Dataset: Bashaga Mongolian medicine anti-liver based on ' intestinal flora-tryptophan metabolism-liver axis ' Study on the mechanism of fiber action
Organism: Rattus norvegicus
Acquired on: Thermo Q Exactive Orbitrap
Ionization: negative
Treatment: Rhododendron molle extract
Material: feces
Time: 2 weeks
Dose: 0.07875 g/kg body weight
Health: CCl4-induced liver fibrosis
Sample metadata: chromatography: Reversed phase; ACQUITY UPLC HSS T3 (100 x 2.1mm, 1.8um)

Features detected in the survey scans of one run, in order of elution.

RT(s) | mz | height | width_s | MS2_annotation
383 | 485.3271 | 8.6e6 | 11 |
383 | 377.2696 | 9.0e5 | 11 |
385 | 407.3278 | 6.5e5 | 6 |
387 | 187.8601 | 3.2e6 | 92 |
387 | 143.8640 | 1.8e6 | 41 |
387 | 168.8860 | 1.3e6 | 86 |
387 | 580.3275 | 1.2e6 | 9 |
387 | 216.8763 | 9.1e5 | 62 |
390 | 321.2069 | 2.3e6 | 9 |
390 | 596.3224 | 1.2e6 | 17 |
394 | 311.2227 | 8.3e5 | 17 |
394 | 305.1757 | 7.1e5 | 11 |
396 | 239.1285 | 2.2e6 | 9 |
396 | 195.1382 | 1.9e6 | 9 |
396 | 387.2540 | 8.4e5 | 9 |
398 | 523.3096 | 1.0e6 | 11 |
401 | 483.3114 | 2.4e6 | 9 |
401 | 141.8669 | 2.4e6 | 17 |
403 | 313.2383 | 5.5e6 | 11 |
403 | 447.3115 | 6.0e5 | 11 |
403 | 503.3378 | 5.8e5 | 11 |
405 | 389.2696 | 5.8e6 | 15 |
405 | 214.8793 | 2.8e6 | 86 |
405 | 143.8640 | 1.4e6 | 30 |
405 | 116.9272 | 1.2e6 | 37 |
405 | 484.3016 | 5.8e5 | 15 |
405 | 455.3166 | 5.8e5 | 9 |
407 | 438.2623 | 2.4e7 | 11 |
407 | 506.2497 | 8.6e5 | 11 |
407 | 450.2624 | 6.9e5 | 15 |
409 | 457.3321 | 2.5e7 | 11 |
409 | 525.3194 | 1.4e6 | 11 |
411 | 471.3112 | 4.8e6 | 9 |
411 | 535.2731 | 3.1e6 | 11 |
411 | 641.4628 | 7.5e5 | 41 |
413 | 483.2726 | 2.3e6 | 17 |
413 | 487.3426 | 2.1e6 | 15 |
413 | 146.9375 | 8.5e5 | 64 |
413 | 190.9276 | 6.4e5 | 58 |
416 | 141.8669 | 2.3e6 | 30 |
416 | 505.3534 | 1.5e6 | 11 |
418 | 199.8042 | 7.4e5 | 22 |
420 | 122.8929 | 1.4e6 | 9 |
420 | 195.8101 | 1.3e6 | 20 |
422 | 241.8985 | 1.6e6 | 60 |
422 | 279.2328 | 1.1e6 | 9 |
422 | 243.8989 | 8.9e5 | 20 |
422 | 195.9052 | 8.4e5 | 52 |
424 | 335.2227 | 7.0e5 | 9 |
426 | 479.3013 | 3.2e6 | 9 |
426 | 433.2957 | 1.6e6 | 9 |
426 | 453.3010 | 1.3e6 | 9 |
429 | 285.2070 | 1.4e6 | 9 |
431 | 476.2781 | 4.2e6 | 10 |
431 | 485.3270 | 2.8e6 | 13 |
431 | 132.8666 | 1.3e6 | 50 |
431 | 134.8637 | 6.4e5 | 142 |
433 | 849.6235 | 1.2e7 | 8 |
433 | 457.3318 | 3.0e6 | 8 |
433 | 449.3271 | 2.6e6 | 10 |
433 | 500.2784 | 7.9e5 | 8 |
435 | 391.2852 | 4.8e8 | 8 |
435 | 783.5768 | 2.0e8 | 8 |
435 | 307.1912 | 3.7e7 | 8 |
435 | 437.2904 | 3.1e7 | 8 |
435 | 805.5587 | 1.8e7 | 8 | C48H78NaO8-
435 | 427.2615 | 9.3e6 | 8 |
435 | 491.2101 | 7.6e6 | 8 |
435 | 459.2727 | 6.1e6 | 15 | C25H40NaO6-
435 | 837.4936 | 4.8e6 | 8 |
435 | 836.4875 | 4.4e6 | 8 |
435 | 289.1807 | 3.6e6 | 8 |
435 | 116.9272 | 3.3e6 | 13 |
435 | 580.3274 | 2.8e6 | 13 |
435 | 293.1791 | 1.7e6 | 8 |
435 | 821.5330 | 1.6e6 | 8 |
435 | 449.2436 | 1.2e6 | 10 |
435 | 972.6182 | 9.9e5 | 10 |
435 | 537.2887 | 9.6e5 | 15 |
435 | 534.1917 | 9.6e5 | 10 |
435 | 515.3044 | 9.4e5 | 10 |
435 | 391.4899 | 8.4e5 | 8 |
435 | 877.6192 | 7.7e5 | 8 |
435 | 454.2809 | 7.4e5 | 8 |
435 | 505.2386 | 7.4e5 | 8 |
435 | 521.2429 | 7.1e5 | 12 |
435 | 475.2465 | 6.8e5 | 12 |
435 | 165.0182 | 6.7e5 | 8 |
435 | 867.5297 | 6.3e5 | 10 |
435 | 873.5467 | 5.4e5 | 8 |
437 | 471.3112 | 4.0e6 | 10 |
437 | 476.2624 | 3.2e6 | 10 |
437 | 521.2934 | 2.0e6 | 10 |
437 | 863.6021 | 1.0e6 | 6 |
437 | 481.1807 | 7.2e5 | 10 |
437 | 392.1687 | 7.2e5 | 10 |
439 | 389.2696 | 6.0e7 | 11 |
439 | 781.5613 | 1.5e7 | 8 |
439 | 337.2053 | 2.7e6 | 11 |
439 | 803.5433 | 2.2e6 | 6 |
439 | 779.5455 | 2.0e6 | 6 |
439 | 425.2461 | 2.0e6 | 6 |
439 | 435.2749 | 1.2e6 | 15 |
439 | 564.3306 | 1.1e6 | 11 |
439 | 489.1945 | 9.3e5 | 9 |
441 | 315.2540 | 3.4e6 | 9 |
441 | 457.2569 | 1.4e6 | 9 |
443 | 143.8640 | 1.1e6 | 41 |
443 | 172.8290 | 8.1e5 | 26 |
443 | 487.3430 | 7.3e5 | 6 |
443 | 461.3271 | 7.3e5 | 9 |
448 | 415.2813 | 1.3e6 | 11 |
448 | 457.3330 | 1.1e6 | 11 |
450 | 455.3166 | 4.5e7 | 9 |
450 | 523.3072 | 2.1e6 | 21 |
450 | 616.1575 | 9.1e5 | 9 |
450 | 847.6080 | 6.7e5 | 9 |
450 | 601.2467 | 6.6e5 | 11 |
450 | 501.3221 | 6.0e5 | 11 |
450 | 540.2945 | 5.5e5 | 7 |
452 | 535.2733 | 1.3e6 | 13 |
452 | 489.3220 | 6.3e5 | 9 |
452 | 473.3276 | 6.0e5 | 11 |
454 | 214.8793 | 1.5e6 | 39 |
454 | 122.8929 | 8.9e5 | 46 |
454 | 241.8986 | 8.4e5 | 37 |
454 | 538.3536 | 5.8e5 | 9 |
456 | 174.9551 | 9.5e5 | 65 |
456 | 540.3303 | 7.6e5 | 9 |
458 | 433.3321 | 6.8e5 | 13 |
461 | 349.2383 | 3.7e6 | 9 |
461 | 146.9375 | 8.3e5 | 95 |
461 | 461.3272 | 5.9e5 | 13 |
463 | 452.2782 | 3.7e7 | 9 |
463 | 311.2227 | 7.5e6 | 9 |
463 | 197.8072 | 2.0e6 | 57 |
463 | 195.8101 | 1.6e6 | 54 |
463 | 520.2653 | 1.5e6 | 9 |
463 | 552.2030 | 1.1e6 | 9 |
463 | 537.2556 | 5.8e5 | 9 |
463 | 537.3251 | 5.5e5 | 15 |
471 | 540.3307 | 8.4e6 | 11 |
471 | 271.2278 | 2.5e6 | 20 |
471 | 557.3206 | 6.7e5 | 9 |
471 | 190.9276 | 6.7e5 | 117 |
476 | 309.2071 | 2.1e6 | 9 |
480 | 449.3273 | 2.7e6 | 11 |
480 | 295.2277 | 1.8e6 | 11 |
482 | 429.2969 | 1.1e6 | 11 |
482 | 481.3535 | 6.0e5 | 11 |
485 | 483.3115 | 1.4e6 | 9 |
487 | 455.3167 | 9.7e6 | 11 |
487 | 478.2938 | 2.6e6 | 9 |
487 | 373.2053 | 1.3e6 | 22 |
489 | 537.2890 | 2.8e6 | 13 |
489 | 436.2831 | 2.0e6 | 11 |
491 | 509.2882 | 1.5e6 | 28 |
493 | 457.3328 | 2.3e6 | 9 |
495 | 363.2540 | 3.5e6 | 11 |
495 | 243.1962 | 5.7e5 | 9 |
498 | 566.3459 | 2.2e6 | 9 |
500 | 233.1542 | 1.8e6 | 9 |
500 | 422.1082 | 1.1e6 | 24 |
506 | 375.2539 | 6.0e5 | 11 |
508 | 453.3010 | 2.3e6 | 9 |
508 | 313.2384 | 1.6e6 | 9 |
508 | 466.2934 | 1.1e6 | 9 |
508 | 117.9274 | 7.0e5 | 50 |
511 | 297.2434 | 3.9e7 | 11 |
511 | 485.3271 | 2.5e6 | 11 |
511 | 328.2492 | 1.5e6 | 9 |
511 | 365.2306 | 1.3e6 | 11 |
511 | 416.1427 | 7.1e5 | 11 |
511 | 380.1660 | 6.3e5 | 13 |
513 | 397.1683 | 2.0e6 | 11 |
513 | 462.2991 | 9.4e5 | 11 |
513 | 458.0852 | 6.9e5 | 11 |
513 | 455.3169 | 5.5e5 | 9 |
515 | 467.2777 | 1.6e6 | 26 |
517 | 407.3165 | 3.2e6 | 9 |
528 | 385.2747 | 6.4e5 | 9 |
530 | 117.9274 | 8.4e5 | 15 |
532 | 377.2696 | 1.2e7 | 9 |
532 | 407.3165 | 1.9e6 | 9 |
532 | 457.3323 | 1.0e6 | 9 |
532 | 349.2746 | 6.5e5 | 9 |
532 | 295.2276 | 5.9e5 | 13 |
534 | 375.2540 | 9.9e5 | 9 |
537 | 537.3271 | 2.1e6 | 13 |
537 | 471.3478 | 1.0e6 | 9 |
537 | 399.2531 | 9.1e5 | 11 |
537 | 361.2749 | 7.6e5 | 9 |
537 | 279.2328 | 5.9e5 | 11 |
539 | 432.2788 | 2.2e6 | 9 |
539 | 299.0955 | 7.6e5 | 7 |
539 | 339.2539 | 7.3e5 | 9 |
539 | 328.0983 | 6.7e5 | 7 |
541 | 197.8072 | 2.6e6 | 9 |
541 | 243.8990 | 2.4e6 | 9 |
541 | 195.8101 | 2.1e6 | 9 |
